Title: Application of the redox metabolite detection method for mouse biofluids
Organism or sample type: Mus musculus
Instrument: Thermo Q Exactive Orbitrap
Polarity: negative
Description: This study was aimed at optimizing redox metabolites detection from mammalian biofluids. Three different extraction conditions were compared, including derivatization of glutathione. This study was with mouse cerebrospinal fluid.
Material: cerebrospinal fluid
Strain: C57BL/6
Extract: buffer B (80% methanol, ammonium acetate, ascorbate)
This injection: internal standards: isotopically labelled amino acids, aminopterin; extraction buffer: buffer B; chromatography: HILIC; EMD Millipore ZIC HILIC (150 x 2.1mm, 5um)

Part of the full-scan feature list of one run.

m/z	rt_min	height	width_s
166.994	7.35	4.4e4	17
240.015	7.35	4.2e4	15
232.966	7.35	4.0e4	15
220.147	7.35	3.8e4	18
72.993	7.35	3.3e4	32
297.010	7.35	2.9e4	6
245.030	7.35	2.9e4	12
149.046	7.35	2.6e4	17
272.958	7.35	2.4e4	20
122.036	7.35	1.9e4	6
146.976	7.35	1.8e4	11
88.988	7.35	1.8e4	9
136.033	7.35	1.7e4	9
209.993	7.35	1.7e4	11
331.051	7.37	3.5e4	17
133.066	7.37	2.6e4	66
145.087	7.37	2.0e4	17
221.118	7.37	1.9e4	11
223.077	7.37	1.8e4	6
105.023	7.40	7.7e4	9
277.057	7.40	5.1e4	35
131.071	7.40	2.7e4	9
159.103	7.40	2.4e4	33
201.113	7.40	2.3e4	32
83.025	7.40	1.8e4	15
318.047	7.40	1.8e4	14
213.150	7.40	1.7e4	9
118.041	7.42	7.1e4	98
94.993	7.42	3.5e4	169
140.035	7.42	2.3e4	21
114.056	7.42	2.2e4	18
242.041	7.42	1.9e4	6
265.074	7.45	3.9e4	12
122.033	7.45	3.3e4	47
278.985	7.45	2.9e4	24
247.046	7.45	2.3e4	9
207.139	7.45	2.0e4	20
136.975	7.45	2.0e4	8
318.040	7.45	1.8e4	9
124.988	7.47	9.0e4	54
245.078	7.47	8.5e4	17
394.966	7.47	6.6e4	6
142.015	7.47	4.9e4	11
167.852	7.47	4.9e4	9
224.763	7.47	4.0e4	3
169.850	7.47	3.6e4	14
127.040	7.47	3.3e4	33
202.049	7.47	2.5e4	14
163.113	7.47	2.2e4	30
260.929	7.47	2.2e4	5
212.076	7.50	7.3e4	21
252.068	7.50	3.9e4	12
74.994	7.50	2.5e4	48
170.995	7.50	2.1e4	23
297.954	7.50	2.0e4	15
113.036	7.50	1.9e4	9
77.970	7.50	1.9e4	36
172.025	7.50	1.8e4	14
149.995	7.50	1.7e4	12
90.971	7.52	1.1e5	104
156.943	7.52	6.3e4	23
88.040	7.52	3.1e4	30
189.091	7.52	2.5e4	20
168.030	7.52	2.2e4	32
173.119	7.52	2.2e4	14
189.041	7.52	2.0e4	18
222.765	7.55	4.9e4	12
151.997	7.55	4.6e4	21
125.061	7.55	2.0e4	20
105.056	7.55	1.8e4	21
107.036	7.55	1.8e4	11
142.917	7.57	4.9e4	17
164.981	7.57	3.9e4	14
191.989	7.57	3.3e4	14
220.767	7.57	2.3e4	12
174.955	7.57	2.0e4	20
140.966	7.57	2.0e4	24
213.143	7.57	1.9e4	9
130.051	7.57	1.8e4	11
270.946	7.59	5.5e4	15
169.087	7.60	4.4e4	60
93.019	7.60	3.1e4	8
86.025	7.60	2.4e4	26
144.976	7.60	2.2e4	27
270.252	7.60	2.0e4	15
168.013	7.60	1.8e4	9
154.051	7.60	1.7e4	14
92.025	7.62	2.8e4	18
199.134	7.62	2.3e4	12
138.056	7.62	1.9e4	8
112.999	7.62	1.8e4	23
163.040	7.62	1.8e4	6
262.153	7.62	1.8e4	9
140.919	7.65	3.7e4	20
246.898	7.65	3.0e4	6
302.007	7.65	1.8e4	6
123.902	7.67	9.1e4	14
252.884	7.67	7.1e4	15
178.815	7.67	7.0e4	9
272.944	7.67	5.4e4	17
220.008	7.67	4.2e4	11
176.818	7.67	4.0e4	11
198.041	7.67	3.6e4	26
125.900	7.67	3.6e4	6
257.987	7.67	3.3e4	9
180.813	7.67	3.2e4	8
269.944	7.67	2.8e4	11
309.174	7.67	2.7e4	5
267.946	7.67	2.5e4	17
369.008	7.67	2.1e4	9
276.915	7.67	2.0e4	3
119.947	7.67	2.0e4	8
166.051	7.67	1.9e4	8
274.917	7.67	1.8e4	9
169.014	7.67	1.7e4	17
254.882	7.69	7.0e4	15
230.968	7.70	5.8e4	9
286.912	7.70	5.2e4	9
180.926	7.70	5.1e4	8
232.925	7.70	4.9e4	12
146.018	7.70	3.1e4	12
332.860	7.70	2.8e4	6
330.862	7.70	2.7e4	8
144.030	7.70	2.3e4	47
249.992	7.70	2.3e4	3
288.909	7.70	2.2e4	6
166.044	7.70	1.8e4	9
96.977	7.72	8.8e4	11
210.932	7.72	6.9e4	9
138.875	7.72	6.0e4	14
247.994	7.72	4.5e4	12
232.965	7.72	2.6e4	5
121.041	7.72	2.4e4	45
329.923	7.72	2.3e4	8
316.880	7.72	1.7e4	8
136.878	7.75	5.9e4	12
228.994	7.75	4.2e4	11
100.040	7.75	3.6e4	36
178.096	7.75	3.5e4	59
124.040	7.75	3.4e4	62
169.124	7.75	3.2e4	26
140.873	7.75	2.6e4	11
130.087	7.75	1.9e4	29
256.059	7.75	1.9e4	9
140.035	7.75	1.7e4	6
270.798	7.77	3.5e4	9
287.052	7.77	1.8e4	8
115.004	7.77	9.6e4	32
160.842	7.77	9.2e4	15
330.919	7.77	8.9e4	9
215.033	7.77	7.4e4	17
162.839	7.77	7.4e4	12
134.865	7.77	6.7e4	17
152.884	7.77	5.6e4	11
312.909	7.77	5.4e4	6
268.801	7.77	5.2e4	7
285.073	7.77	4.2e4	4
266.804	7.77	3.2e4	6
260.980	7.77	3.1e4	4
200.020	7.77	3.0e4	6
210.842	7.77	2.9e4	6
135.022	7.77	2.9e4	5
164.836	7.77	2.7e4	6
112.040	7.77	2.6e4	17
314.905	7.77	2.3e4	5
94.984	7.77	2.1e4	6
184.986	7.77	2.1e4	6
107.036	7.77	1.9e4	8
277.057	7.77	1.9e4	3
198.005	7.77	1.9e4	11
257.819	7.77	1.8e4	8
306.986	7.77	1.8e4	3
296.053	7.79	3.3e4	10
331.029	7.79	3.2e4	19
150.887	7.80	5.9e4	8
316.981	7.80	4.5e4	9
96.922	7.80	3.2e4	9
211.134	7.80	2.7e4	20
258.982	7.80	2.4e4	6
217.030	7.80	2.3e4	11
231.015	7.80	2.2e4	9
333.996	7.80	1.9e4	6
317.033	7.82	5.6e4	6
306.052	7.82	1.8e4	6
307.048	7.82	6.6e4	9
236.938	7.82	6.4e4	9
230.031	7.82	4.2e4	9
133.014	7.82	4.0e4	20
310.903	7.82	3.7e4	10
246.057	7.82	3.3e4	15
232.046	7.82	2.5e4	6
368.862	7.82	2.4e4	6
125.097	7.82	2.1e4	9
125.036	7.82	1.8e4	9
238.007	7.85	8.8e4	18
334.992	7.85	8.4e4	9
152.996	7.85	6.7e4	15
193.992	7.85	5.3e4	10
303.059	7.85	4.6e4	8
134.048	7.85	4.2e4	47
